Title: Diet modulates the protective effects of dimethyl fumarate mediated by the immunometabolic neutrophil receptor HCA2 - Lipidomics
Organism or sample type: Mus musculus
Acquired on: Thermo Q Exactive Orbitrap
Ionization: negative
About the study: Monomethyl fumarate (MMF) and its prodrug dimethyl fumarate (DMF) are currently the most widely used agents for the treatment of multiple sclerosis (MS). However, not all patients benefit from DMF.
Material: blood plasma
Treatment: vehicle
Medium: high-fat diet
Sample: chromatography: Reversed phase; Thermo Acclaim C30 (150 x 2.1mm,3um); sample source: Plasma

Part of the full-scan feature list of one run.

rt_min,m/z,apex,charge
10.18,782.572,2.9e5,1
10.18,910.579,2.8e5,-
10.18,1600.166,2.8e5,1
10.18,1716.176,2.7e5,-
10.18,1678.173,2.7e5,1
10.18,1606.182,2.6e5,-
10.18,1696.164,2.5e5,-
10.18,1517.113,2.4e5,1
10.18,1759.153,2.4e5,1
10.18,1762.146,2.3e5,1
10.18,1830.134,2.1e5,-
10.18,1747.160,1.9e5,-
10.18,1608.183,1.9e5,-
10.18,1736.133,1.6e5,-
10.18,978.566,1.6e5,-
10.18,966.564,1.2e5,-
10.18,1815.143,1.1e5,-
10.18,1034.550,7.6e4,-
10.23,1058.556,5.1e5,1
10.23,752.525,4.8e5,-
10.23,293.176,4.5e5,-
10.23,1126.543,2.2e5,1
10.23,1110.549,1.4e5,-
10.23,1506.088,1.4e5,-
10.23,833.562,1.3e5,-
10.29,1651.184,3.3e5,-
10.29,1732.164,2.4e5,1
10.29,1784.175,2.1e5,-
10.29,1786.149,1.9e5,-
10.29,1842.129,1.4e5,-
10.29,1854.138,1.0e5,-
10.35,1082.555,8.0e5,-
10.35,1688.187,4.8e5,-
10.35,906.622,3.3e5,-
10.35,1662.169,2.9e5,1
10.35,1677.184,2.7e5,-
10.35,1789.140,2.6e5,1
10.35,1884.110,1.1e5,-
10.35,2557.718,9.4e4,-
10.41,1680.141,8.0e5,1
10.41,914.536,7.5e5,-
10.41,955.554,6.2e5,-
10.41,892.609,5.6e5,1
10.41,877.646,4.9e5,-
10.41,1748.127,4.1e5,1
10.41,802.619,3.6e5,-
10.41,979.559,2.9e5,-
10.41,1522.138,2.7e5,-
10.41,1816.120,2.1e5,-
10.41,1624.193,1.7e5,-
10.41,2447.738,1.4e5,-
10.45,1512.120,7.3e5,-
10.45,1706.156,5.9e5,1
10.45,892.535,5.1e5,-
10.45,792.578,3.6e5,-
10.45,1675.113,3.3e5,-
10.45,1774.142,2.6e5,1
10.45,2347.721,1.5e5,-
10.45,1076.531,1.4e5,-
10.45,2474.718,9.5e4,-
10.52,1584.120,6.5e5,1
10.52,1548.157,6.3e5,1
10.52,1535.176,5.6e5,1
10.52,2365.698,4.3e5,1
10.52,1768.111,4.2e5,-
10.52,1574.171,4.1e5,1
10.52,2466.725,3.4e5,-
10.52,2435.694,1.7e5,-
10.52,1572.158,1.7e5,-
10.52,2345.703,1.7e5,-
10.58,2297.704,7.2e5,1
10.58,2459.693,6.7e5,1
10.58,796.546,4.8e5,-
10.58,1578.167,4.5e5,1
10.58,1554.122,4.0e5,-
10.58,2397.732,3.9e5,1
10.58,1603.167,3.0e5,-
10.58,1703.136,3.0e5,1
10.58,1646.163,2.6e5,1
10.58,1562.133,2.4e5,1
10.58,1770.123,2.2e5,-
10.58,2406.716,2.0e5,1
10.58,2463.705,1.9e5,-
10.58,1605.172,1.4e5,-
10.58,907.627,1.4e5,-
10.58,2597.681,9.3e4,-
10.62,745.504,7.4e5,-
10.62,750.544,7.3e5,1
10.62,821.564,4.5e5,-
10.62,784.550,2.7e5,-
10.62,1581.143,2.2e5,-
10.62,1623.115,1.9e5,-
10.69,2352.745,7.7e5,-
10.69,2417.717,6.8e5,1
10.69,844.608,5.8e5,-
10.75,2402.756,6.5e5,-
10.75,792.553,5.9e5,1
10.75,2443.732,5.3e5,-
10.75,2467.731,4.2e5,-
10.75,1628.179,2.7e5,-
10.81,871.578,6.9e5,-
10.81,801.608,6.7e5,1
10.81,854.459,6.4e5,-
10.81,2499.777,4.6e5,1
10.81,808.552,4.1e5,1
10.81,854.751,3.8e5,-
10.81,1648.188,3.5e5,1
10.81,896.603,3.5e5,1
10.81,303.232,2.8e5,-
10.81,821.595,1.5e5,-
10.86,795.519,7.5e5,1
10.86,1678.205,7.5e5,1
10.86,274.981,5.9e5,-
10.86,275.092,4.4e5,-
10.86,274.869,3.8e5,3
10.86,2488.774,3.3e5,-
10.86,416.298,2.5e5,-
10.86,2464.745,2.4e5,-
10.86,274.972,2.0e5,-
10.86,416.047,1.8e5,2
10.86,1153.588,1.7e5,-
10.86,2619.694,1.6e5,-
10.91,700.528,6.4e5,-
10.91,936.598,5.6e5,1
10.91,1811.114,5.2e5,-
10.91,1654.157,4.2e5,1
10.91,1746.187,2.2e5,-
10.91,1681.176,2.2e5,-
10.91,984.553,1.9e5,-
10.96,2609.735,6.0e5,1
10.96,1869.140,4.4e5,-
11.01,2453.777,7.7e5,-
11.07,508.340,1.0e5,-
11.12,774.547,6.6e5,-
11.12,847.583,5.1e5,1
11.12,404.298,5.1e5,-
11.12,404.047,4.8e5,2
11.12,901.592,4.6e5,-
11.12,872.604,3.9e5,-
11.12,1673.161,3.6e5,1
11.12,699.495,3.3e5,-
11.12,267.083,3.3e5,-
11.12,860.604,2.8e5,-
11.12,266.861,2.3e5,-
11.12,267.195,2.3e5,-
11.15,1661.216,5.9e5,1
11.15,2796.061,5.7e5,-
11.15,584.525,5.3e5,-
11.15,279.232,4.7e5,-
11.15,266.972,3.9e5,-
11.15,2415.780,3.8e5,1
11.15,1698.186,3.0e5,1
11.15,2375.747,2.9e5,1
11.15,283.264,2.3e5,-
11.15,281.779,1.9e5,-
11.15,281.852,1.9e5,-
11.15,274.534,1.7e5,-
11.19,2796.558,7.1e5,-
11.19,1606.153,6.6e5,1
11.19,831.212,6.5e5,-
11.19,912.593,5.2e5,-
11.19,830.955,5.2e5,-
11.19,830.840,3.9e5,-
11.19,1762.115,3.7e5,1
11.19,873.608,3.7e5,-
11.19,2393.743,3.2e5,-
11.19,978.527,2.9e5,-
11.19,960.549,2.8e5,-
11.19,1701.160,1.6e5,-
11.19,274.646,1.3e5,-
11.24,581.526,5.6e5,-
11.24,1528.129,4.9e5,-
11.24,862.596,3.7e5,-
11.24,1634.179,2.3e5,-
11.24,1530.134,2.0e5,-
11.24,274.422,1.4e5,-
11.29,850.562,5.7e5,1
11.29,736.527,2.9e5,-
11.29,838.555,2.7e5,1
11.29,325.184,9.1e4,-
11.33,2337.711,7.9e5,1
11.33,2407.707,4.2e5,1
11.33,826.564,4.1e5,1
11.33,1078.768,1.3e5,-
11.36,1649.158,4.4e5,1
11.36,2474.691,3.8e5,1
11.36,1688.103,3.7e5,1
11.36,2605.728,3.5e5,1
11.36,2435.748,1.8e5,-
11.36,1702.161,1.6e5,-
11.36,829.579,1.4e5,-
11.41,902.517,4.4e5,1
11.41,1709.176,4.2e5,-
11.41,931.552,3.9e5,-
11.41,2673.703,2.1e5,1
11.41,1756.088,2.0e5,1
11.41,1717.142,1.8e5,1
11.41,2562.740,1.5e5,1
11.41,793.620,9.6e4,-
11.41,779.561,8.0e4,-
11.46,1888.132,5.0e5,1
11.46,1594.141,3.2e5,1
11.46,888.549,3.1e5,1
11.46,1956.120,3.0e5,1
11.46,892.607,3.0e5,-
11.46,1776.161,2.4e5,1
11.46,980.585,2.0e5,1
11.46,970.505,1.8e5,-
11.46,582.547,1.7e5,-
11.46,1663.134,1.6e5,-
11.46,1742.133,1.5e5,1
11.46,1658.158,1.5e5,1
11.46,2742.704,1.4e5,1
11.46,915.570,1.3e5,-
11.46,1769.148,1.3e5,-
11.46,1844.149,1.2e5,1
11.46,1810.118,1.2e5,1
11.46,1726.146,1.1e5,-
11.46,942.607,1.1e5,-
11.46,1913.128,8.6e4,-
11.51,1170.531,5.0e5,1
11.51,876.537,4.9e5,1
11.51,923.585,3.3e5,-
11.51,956.540,2.8e5,1
11.51,990.573,2.4e5,1
11.51,944.526,2.0e5,-
11.51,872.563,1.8e5,-
11.51,1024.525,1.8e5,-
11.51,1048.569,1.7e5,-
11.51,1058.558,1.5e5,-
11.51,1028.538,1.4e5,-
11.51,983.555,1.0e5,-
11.57,1498.900,7.8e5,1
11.57,792.579,7.1e5,1
11.57,762.567,7.0e5,1
11.57,908.597,3.1e5,-
11.57,789.615,2.9e5,-
11.57,780.592,2.9e5,1
11.57,1618.943,2.8e5,-
11.57,702.545,1.3e5,-
11.62,879.661,5.4e5,-
11.62,1802.176,4.8e5,1
11.62,1870.165,3.1e5,1
11.62,1664.113,3.0e5,-
11.62,934.617,1.9e5,-
11.62,1938.155,1.6e5,1
11.62,2589.761,1.1e5,-
11.62,2520.779,1.0e5,1
11.67,1646.134,8.1e5,1
11.67,1734.190,7.9e5,1
11.67,788.582,7.0e5,1
11.67,1714.121,3.6e5,1
11.67,897.597,3.1e5,-
11.67,962.611,3.0e5,1
11.67,938.566,2.4e5,1
11.67,925.636,1.8e5,-
11.67,2638.779,1.7e5,-
11.67,1988.169,1.5e5,1
11.67,728.561,1.3e5,-
11.67,1676.224,1.2e5,1
11.67,760.550,1.1e5,-
11.67,1691.117,1.1e5,-
11.67,1006.552,1.1e5,-
11.67,974.612,1.1e5,-
11.67,1031.602,8.9e4,-
11.71,1642.200,7.6e5,1
11.71,2528.816,6.4e5,-
11.71,1852.190,6.2e5,1
11.71,758.571,5.4e5,1
11.71,870.579,5.2e5,1
11.71,2503.812,4.4e5,1
11.71,1622.133,3.6e5,1
11.71,2595.798,3.3e5,1
11.71,1920.176,3.1e5,1
11.71,2571.796,3.1e5,1
11.71,1655.215,2.5e5,1
11.71,886.582,2.3e5,1
11.71,1712.191,2.1e5,-
11.71,2663.784,1.9e5,1
11.71,2688.779,1.8e5,1
11.71,965.585,1.5e5,-
11.71,2733.776,1.5e5,-
11.71,2545.785,1.4e5,1
11.71,1026.535,1.3e5,-
11.71,2613.776,1.3e5,-
11.71,2682.759,1.0e5,1
11.71,2656.751,8.6e4,1
11.71,1862.154,7.7e4,-
11.78,864.613,6.8e5,1
11.78,1472.884,6.2e5,1
11.78,1804.187,5.5e5,1
11.78,1896.177,4.0e5,1
11.78,846.579,3.9e5,-
11.78,871.625,3.6e5,-
11.78,1586.151,3.4e5,1
11.78,2640.783,2.5e5,1
11.78,900.634,2.5e5,1
11.78,2615.776,1.9e5,1
11.78,800.561,1.8e5,-
11.78,873.602,1.7e5,1
11.78,2708.769,1.7e5,1
11.78,2775.745,1.2e5,1
11.78,2801.762,1.2e5,-
11.78,1010.568,1.1e5,-
11.78,1098.586,1.0e5,-
11.78,1819.170,1.0e5,-
11.78,1794.167,8.0e4,-
11.78,1008.552,7.6e4,-
11.84,841.647,5.5e5,1
11.84,1872.173,3.4e5,1
11.84,910.520,2.7e5,1
11.84,1778.173,2.5e5,1
11.84,1964.162,2.2e5,1
11.84,939.614,1.2e5,-
11.84,916.570,7.3e4,-
11.84,1864.150,6.3e4,-
11.90,1152.559,3.9e5,1
11.90,1220.545,2.5e5,1
11.90,1940.163,1.6e5,1
11.90,1846.163,1.5e5,1
11.90,982.554,1.3e5,1
11.90,1914.151,1.3e5,1
11.90,2009.158,1.2e5,1
11.90,835.608,1.2e5,-
11.90,1713.183,1.2e5,-
11.90,990.571,1.2e5,1
11.90,1600.191,1.1e5,-
11.90,1288.536,1.1e5,1
11.90,1627.210,9.8e4,-
11.90,954.567,9.2e4,-
11.90,1982.140,9.0e4,-
11.90,1887.162,9.0e4,1
11.90,1009.576,8.4e4,-
11.90,2076.140,7.4e4,-
11.95,1128.559,6.1e5,1
11.95,704.561,6.0e5,1
11.95,878.555,2.9e5,1
11.95,906.586,2.0e5,1
11.95,1602.205,1.8e5,1
11.95,1576.190,1.5e5,1
11.95,900.554,1.2e5,1
11.95,853.583,1.2e5,-
11.95,785.592,1.1e5,-
11.95,946.544,1.1e5,-
11.95,892.646,1.0e5,-
11.95,1672.203,1.0e5,-
11.95,833.572,9.8e4,-
11.95,405.190,8.8e4,-
11.95,1646.187,7.9e4,-
11.95,1122.546,7.4e4,-
11.95,2050.130,5.6e4,-
12.00,1050.541,1.3e5,1
12.00,909.641,1.2e5,-
12.00,941.592,8.7e4,-
12.05,752.563,7.6e5,1
12.05,936.598,7.0e5,1
12.05,1466.876,6.8e5,1
12.05,1196.548,3.8e5,1
12.05,808.587,3.3e5,1
12.05,994.558,2.7e5,1
12.05,859.589,2.4e5,1
12.05,1332.522,1.5e5,-
12.05,815.633,1.3e5,-
12.05,1680.227,1.1e5,1
12.05,1142.578,1.1e5,-
12.05,1118.526,9.7e4,1
12.05,1077.561,9.1e4,-
12.05,1210.566,9.0e4,-
12.05,1145.552,8.7e4,-
12.05,1816.201,8.4e4,1
12.05,1748.216,8.3e4,1
12.05,1534.864,8.3e4,1
12.05,1884.186,6.2e4,-
12.05,1724.208,6.1e4,-
12.05,1024.525,5.8e4,-
12.05,2078.129,5.3e4,-
12.10,926.573,3.6e5,1
12.10,1004.586,3.6e5,1
12.10,1072.574,2.2e5,1
12.10,1264.533,2.1e5,1
12.10,674.515,1.9e5,1
12.10,1140.564,1.5e5,1
12.10,1130.533,1.1e5,-
12.10,1238.518,8.8e4,-
12.10,1058.559,8.7e4,-
12.10,1186.516,7.3e4,1
12.10,1400.509,6.9e4,1
12.10,956.535,6.0e4,-
12.10,1468.498,5.3e4,-
12.10,740.608,5.3e4,-
12.10,1931.142,5.2e4,-
12.14,1062.546,1.5e5,1
12.14,905.679,1.2e5,1
12.14,1208.552,9.1e4,-
12.14,786.614,5.4e4,-
12.14,1126.544,5.0e4,-
12.14,1277.543,4.0e4,-
12.17,860.546,4.4e5,1
12.17,889.585,2.5e5,1
12.17,928.534,2.4e5,1
